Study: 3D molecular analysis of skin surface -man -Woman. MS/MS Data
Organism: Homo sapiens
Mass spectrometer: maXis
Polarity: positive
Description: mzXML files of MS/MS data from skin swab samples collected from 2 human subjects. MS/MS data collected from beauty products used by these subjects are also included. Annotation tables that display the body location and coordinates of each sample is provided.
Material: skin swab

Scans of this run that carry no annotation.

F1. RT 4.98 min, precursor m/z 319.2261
153.127 765
197.117 571
204.113 571
211.055 999
239.105 571
289.225 597
293.100 558
299.155 830
317.120 558
317.294 545

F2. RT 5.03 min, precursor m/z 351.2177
179.075 377
209.071 307
209.128 314
271.165 377
275.188 335
307.093 342
309.946 342
315.195 363
349.283 328
351.218 999

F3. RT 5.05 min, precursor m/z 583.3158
124.080 546
199.123 509
217.118 564
267.158 573
322.223 509
323.202 500
333.205 500
567.321 546
581.330 999
581.349 546

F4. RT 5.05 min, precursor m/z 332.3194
109.099 238
179.110 290
180.949 254
218.104 248
264.273 347
294.274 833
301.158 285
305.153 285
312.185 290
332.315 999

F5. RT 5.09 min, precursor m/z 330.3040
105.070 488
138.890 364
165.968 380
172.129 387
210.056 341
228.227 395
241.039 349
287.289 333
292.262 410
294.279 999

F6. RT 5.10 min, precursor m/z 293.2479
109.061 112
142.122 131
160.134 200
177.075 112
177.123 142
232.146 127
236.117 103
273.227 114
277.217 164
293.245 999

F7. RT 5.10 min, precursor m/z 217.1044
97.957 307
99.047 392
174.986 300
181.968 215
217.104 999

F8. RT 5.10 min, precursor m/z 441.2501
187.113 711
253.009 696
297.186 726
303.147 757
323.290 772
350.959 711
391.214 726
423.245 999
435.210 772
439.245 711

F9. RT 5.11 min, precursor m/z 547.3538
133.087 242
217.144 270
336.920 254
359.248 285
371.235 480
374.737 266
529.336 349
545.324 380
545.361 266
547.358 999

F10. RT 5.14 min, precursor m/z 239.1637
109.099 948
133.088 999
145.110 913
179.070 706
181.083 723
182.151 930
195.177 775
197.112 792
221.113 775
237.108 792

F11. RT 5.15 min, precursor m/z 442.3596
91.053 738
99.043 815
163.050 891
185.134 815
239.164 815
332.165 738
376.110 738
383.175 999
403.249 738
440.746 799

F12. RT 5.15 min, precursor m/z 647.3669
135.081 606
273.079 618
282.944 707
324.069 618
328.162 618
349.201 775
477.067 618
642.362 999
643.382 618
645.398 752

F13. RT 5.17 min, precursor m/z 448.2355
156.116 731
223.133 760
243.123 760
250.146 716
272.057 701
301.175 716
342.186 716
400.209 790
413.277 909
446.376 999

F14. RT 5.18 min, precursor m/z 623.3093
212.132 268
217.062 241
245.799 236
338.411 236
406.227 232
506.438 232
540.665 272
594.643 317
621.412 664
623.306 999

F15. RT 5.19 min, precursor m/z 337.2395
155.103 237
182.084 207
186.137 207
210.151 211
272.103 198
299.265 254
321.330 211
335.185 400
335.216 284
337.237 999

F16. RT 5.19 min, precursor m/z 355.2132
262.991 362
304.056 330
307.159 440
307.225 338
313.198 378
320.229 322
321.302 330
322.144 338
340.252 354
355.215 999

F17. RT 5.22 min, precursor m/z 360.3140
141.087 380
169.085 425
228.064 343
241.224 432
242.217 336
248.088 358
256.257 365
312.164 388
320.008 328
358.301 999

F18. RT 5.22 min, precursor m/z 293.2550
111.091 290
145.096 196
158.964 230
160.132 999
205.118 239
273.055 226
275.174 201
276.996 192
282.144 201
291.166 196

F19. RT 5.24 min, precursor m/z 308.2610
165.023 620
211.003 586
226.106 631
228.125 574
268.044 631
269.202 597
291.189 815
306.154 999
306.165 678
306.668 758

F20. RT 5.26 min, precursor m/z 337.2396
123.012 230
167.111 293
202.870 287
210.120 327
231.038 253
233.112 293
279.071 241
321.091 276
335.222 884
337.235 999

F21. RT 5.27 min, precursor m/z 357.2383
113.091 512
115.087 453
123.118 428
163.073 369
181.054 353
347.174 604
348.191 386
354.675 462
355.277 453
357.240 999

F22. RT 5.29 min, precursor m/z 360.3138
113.002 301
125.091 263
198.094 435
217.881 256
241.216 999
298.233 320
313.181 314
329.162 263
357.236 359
358.223 275

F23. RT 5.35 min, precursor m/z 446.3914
217.100 534
279.247 474
289.188 465
314.104 551
347.160 379
381.218 474
426.248 439
431.279 448
431.345 396
444.363 999

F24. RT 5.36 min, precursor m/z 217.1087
102.091 612
105.073 661
132.041 693
156.019 902
159.070 934
163.131 999
183.092 628
194.961 226
206.026 934
215.090 435

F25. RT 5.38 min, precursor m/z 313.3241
91.946 427
131.091 495
135.118 475
138.091 553
194.119 436
209.120 485
260.156 524
268.264 999
280.232 514
295.230 727

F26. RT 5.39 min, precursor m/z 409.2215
112.041 168
121.107 158
155.094 155
184.128 177
347.218 158
349.227 268
373.190 164
407.198 177
407.243 374
409.219 999

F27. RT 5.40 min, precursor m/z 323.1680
103.052 336
121.101 237
133.064 346
150.923 246
176.074 331
238.109 251
257.978 312
265.188 241
321.203 597
323.168 999

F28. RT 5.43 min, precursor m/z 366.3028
188.026 519
191.139 636
192.084 999
227.053 441
257.878 441
292.123 493
303.123 688
321.177 558
349.235 532
364.183 454

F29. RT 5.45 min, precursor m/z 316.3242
106.085 160
125.851 143
169.126 154
178.104 169
203.105 140
223.046 149
259.021 151
295.028 137
305.863 175
316.321 999

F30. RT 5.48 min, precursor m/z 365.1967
102.966 346
165.888 289
211.087 377
251.163 314
322.166 270
345.159 233
347.222 251
362.328 233
363.217 503
365.194 999

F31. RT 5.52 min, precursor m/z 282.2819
105.032 137
125.057 270
135.081 137
147.987 130
163.116 106
210.108 140
226.244 100
264.272 153
265.268 111
282.278 999

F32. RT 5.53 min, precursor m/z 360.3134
132.100 530
195.044 424
199.131 451
202.145 495
203.145 451
218.151 407
255.232 999
296.126 415
317.166 398
319.204 433

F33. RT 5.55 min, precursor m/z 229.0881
109.107 666
117.003 666
128.944 681
151.040 681
163.150 818
189.199 741
200.087 697
209.151 832
227.119 726
227.149 999

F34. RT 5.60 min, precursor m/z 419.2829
113.958 381
119.081 363
222.975 445
263.118 436
263.176 372
287.144 409
339.122 436
398.336 390
417.382 372
419.277 999

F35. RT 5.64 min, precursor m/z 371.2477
125.096 141
195.105 163
205.098 158
238.063 127
255.230 485
268.265 154
285.164 136
327.222 134
356.419 151
371.245 999

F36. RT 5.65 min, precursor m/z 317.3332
135.086 833
189.081 782
206.206 916
211.009 699
224.064 716
225.046 816
269.989 932
281.155 716
283.057 749
315.225 999

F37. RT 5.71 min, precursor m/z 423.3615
109.097 369
121.064 385
144.832 377
210.105 410
293.212 434
307.179 426
320.293 999
321.297 827
322.305 410
343.136 712

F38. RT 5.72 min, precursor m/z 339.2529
197.112 244
275.161 244
279.191 686
280.206 323
299.169 313
308.699 244
337.068 259
337.102 537
337.238 358
339.251 999

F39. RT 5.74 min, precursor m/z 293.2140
151.109 325
160.133 999
161.054 219
177.131 231
202.136 192
216.960 212
275.206 400
291.151 188
291.205 192
293.212 764

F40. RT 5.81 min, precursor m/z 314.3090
125.138 60
184.095 49
266.278 162
278.281 127
279.280 51
280.235 50
294.219 72
296.295 999
297.297 50
312.107 61

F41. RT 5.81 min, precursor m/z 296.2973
119.014 286
139.110 248
160.133 344
162.136 369
189.056 255
241.305 274
260.198 255
278.286 274
282.281 248
296.296 999

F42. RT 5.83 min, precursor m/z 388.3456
269.246 363
270.254 113
301.210 56
328.090 52
358.199 46
365.730 44
370.331 44
371.281 42
386.320 109
388.342 999

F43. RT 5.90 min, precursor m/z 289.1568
97.067 349
116.103 248
146.114 242
191.814 343
233.092 426
243.020 313
267.152 290
279.050 266
287.070 307
289.154 999

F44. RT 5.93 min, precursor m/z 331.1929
91.070 806
137.055 757
158.125 709
230.161 822
235.201 677
243.120 757
265.252 661
274.168 886
313.184 999
313.244 709

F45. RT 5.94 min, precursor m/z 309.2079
91.049 232
105.070 219
109.102 263
156.993 241
165.089 517
167.108 245
263.201 324
265.204 259
277.145 228
291.198 999

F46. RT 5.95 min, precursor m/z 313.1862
149.056 510
155.101 468
216.125 532
248.207 489
259.216 500
268.266 457
283.098 510
297.110 510
298.321 999
306.093 500

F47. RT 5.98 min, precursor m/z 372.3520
141.953 377
179.973 451
189.089 385
220.935 429
229.151 437
282.254 333
311.106 437
370.288 422
370.323 511
372.352 999

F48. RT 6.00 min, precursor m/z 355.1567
107.085 145
133.076 139
225.251 133
269.251 185
296.289 256
313.184 259
314.192 364
332.312 151
333.164 151
355.154 999

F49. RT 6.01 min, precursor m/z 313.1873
109.992 694
135.079 864
177.157 694
201.074 745
221.112 999
227.083 762
261.219 694
295.226 779
311.180 711
311.204 846

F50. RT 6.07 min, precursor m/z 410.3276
101.060 60
132.100 94
211.868 49
299.196 52
307.187 53
321.170 52
351.936 68
367.132 84
408.324 103
410.324 999

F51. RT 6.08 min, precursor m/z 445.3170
206.100 115
288.001 117
352.205 111
372.694 101
373.163 105
406.135 87
431.428 109
437.518 99
443.336 122
445.316 999

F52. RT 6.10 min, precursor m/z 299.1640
153.129 130
186.131 102
196.093 91
237.210 100
239.235 89
240.279 120
257.251 189
260.043 104
269.035 100
299.162 999

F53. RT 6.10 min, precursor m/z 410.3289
122.970 156
132.100 187
133.071 175
241.107 141
281.069 196
344.671 150
359.719 156
367.697 171
408.327 199
410.326 999

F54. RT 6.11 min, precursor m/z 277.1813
148.091 537
161.097 516
165.056 537
170.077 516
177.157 548
199.143 526
204.088 494
204.113 483
221.117 999
231.074 612

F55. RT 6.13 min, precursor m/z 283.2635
135.116 248
137.131 282
163.149 228
207.090 248
223.168 389
247.242 248
252.170 255
264.242 248
281.142 241
283.261 999

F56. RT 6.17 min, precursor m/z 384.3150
109.096 839
114.064 859
120.996 759
153.036 859
155.069 999
161.094 899
186.110 839
202.034 759
210.186 839
382.150 859

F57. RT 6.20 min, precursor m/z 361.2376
105.037 310
163.071 282
227.098 282
271.981 288
282.258 304
318.205 217
327.287 282
329.674 293
359.333 244
361.236 999

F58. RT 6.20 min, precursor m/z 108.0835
93.054 191
104.573 463
106.040 427
108.083 999

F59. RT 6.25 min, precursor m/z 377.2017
136.031 196
155.007 204
155.138 171
179.149 167
227.056 171
277.099 249
297.242 999
339.217 200
349.197 171
365.193 241

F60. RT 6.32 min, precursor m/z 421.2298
194.119 52
202.785 51
266.199 54
334.203 52
341.266 999
342.270 238
414.074 67
418.396 62
419.294 56
421.227 657
